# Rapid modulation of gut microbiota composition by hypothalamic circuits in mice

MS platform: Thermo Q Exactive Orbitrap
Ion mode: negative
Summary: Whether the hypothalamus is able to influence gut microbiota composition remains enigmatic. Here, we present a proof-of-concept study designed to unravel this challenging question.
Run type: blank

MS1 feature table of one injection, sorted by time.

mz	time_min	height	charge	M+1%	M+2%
91.0116	13.35	1.9e5	-	-	-
61.9883	13.41	5.9e6	-	-	-
68.9958	13.41	3.1e5	-	-	-
258.9155	13.41	1.6e5	-	-	-
146.9672	13.46	1.2e7	-	-	-
92.0077	13.46	4.7e6	-	-	-
208.9351	13.46	3.1e5	-	-	-
91.0005	13.56	6.4e5	-	-	-
235.9538	13.62	9.3e5	-	-	-
68.9958	13.67	3.2e5	-	-	-
91.0044	13.83	2.4e8	-	-	-
128.0366	13.83	7.5e6	1	5	-
102.0205	13.83	3.6e5	-	-	-
158.0832	13.83	1.6e5	-	-	-
228.9992	13.89	1.9e5	-	-	-
148.9712	13.94	1.7e5	-	-	-
92.0077	13.99	4.8e6	-	-	-
91.0277	14.05	4.3e5	-	-	-
231.9319	14.10	2.6e5	-	-	-
91.0263	14.10	2.0e5	-	-	-
61.9883	14.31	6.3e6	-	-	-
91.0044	14.42	2.1e8	-	-	-
61.9883	14.42	6.3e6	-	-	-
174.0029	14.47	3.4e5	-	-	-
68.9958	14.47	3.1e5	-	-	-
157.9773	14.47	1.5e5	-	-	-
90.9968	14.53	2.0e5	-	-	-
91.0277	14.63	3.5e5	-	-	-
146.9672	14.85	1.2e7	-	-	-
68.9958	14.90	3.5e5	-	-	-
91.0044	15.06	2.3e8	1	2	-
128.0366	15.06	3.7e6	-	-	-
102.0206	15.06	2.5e5	-	-	-
90.9803	15.17	3.2e5	-	-	-
91.0278	15.22	4.0e5	-	-	-
96.9611	15.22	1.8e5	-	-	-
91.0044	15.28	2.1e8	-	-	-
92.0077	15.49	5.0e6	-	-	-
61.9883	15.54	6.1e6	-	-	-
89.0251	15.54	3.1e6	-	-	-
90.9818	15.60	3.9e5	-	-	-
128.0366	15.65	2.1e6	-	-	-
158.9796	15.81	7.1e5	1	13	15
91.0278	15.86	4.4e5	-	-	-
209.9496	15.86	4.1e5	1	13	-
175.9697	15.86	1.8e5	-	-	-
226.9665	15.86	1.7e5	-	-	-
90.9965	15.92	2.4e5	-	-	-
160.8431	15.97	3.6e6	-	-	-
162.8402	15.97	3.4e6	-	-	-
90.9817	16.24	3.7e5	-	-	-
128.0366	16.29	3.3e6	-	-	-
91.0014	16.29	1.7e6	-	-	-
91.0044	16.34	2.2e8	-	-	-
61.9883	16.56	6.0e6	-	-	-
90.9810	16.56	4.5e5	-	-	-
91.0073	16.61	1.5e6	-	-	-
91.0280	16.66	3.5e5	-	-	-
130.0885	16.66	2.7e5	-	-	-
209.0672	16.66	2.1e5	-	-	-
91.0044	16.72	2.2e8	1	2	1
111.0213	16.72	4.0e5	-	-	-
118.0523	16.72	3.8e5	-	-	-
207.0515	16.72	2.6e5	-	-	-
161.0466	16.72	1.8e5	-	-	-
123.0628	16.72	1.6e5	-	-	-
128.0366	16.77	3.2e6	-	-	-
228.9991	16.93	1.7e5	-	-	-
91.0123	17.04	1.9e5	-	-	-
91.0044	17.14	2.3e8	-	-	-
68.9958	17.14	2.8e5	-	-	-
61.9883	17.36	5.6e6	-	-	-
91.0272	17.36	4.0e5	-	-	-
91.0277	17.41	3.9e5	-	-	-
91.0015	17.46	1.7e6	-	-	-
61.9883	17.52	5.7e6	-	-	-
160.8431	17.52	2.8e6	-	-	-
243.8993	17.57	8.0e5	-	-	-
90.9804	17.57	3.3e5	-	-	-
255.8220	17.57	2.1e5	-	-	-
92.0077	17.84	5.1e6	-	-	-
68.9958	17.84	2.7e5	-	-	-
90.9940	17.84	2.0e5	-	-	-
128.0366	17.90	3.6e6	-	-	-
91.0044	18.06	2.2e8	1	2	-
157.0129	18.06	2.6e5	-	-	-
68.9958	18.17	2.7e5	-	-	-
91.0274	18.22	4.4e5	-	-	-
91.0044	18.27	2.1e8	1	2	-
160.8431	18.27	3.2e6	-	-	-
91.0043	18.38	2.2e8	1	2	-
121.0307	18.38	1.6e5	-	-	-
91.0146	18.54	1.9e5	-	-	-
91.0044	18.59	2.4e8	-	-	-
146.9672	18.70	1.0e7	-	-	-
91.0278	18.81	4.0e5	-	-	-
61.9883	19.03	5.0e6	-	-	-
90.9811	19.08	4.1e5	-	-	-
68.9958	19.13	2.9e5	-	-	-
91.0044	19.19	2.3e8	1	2	-
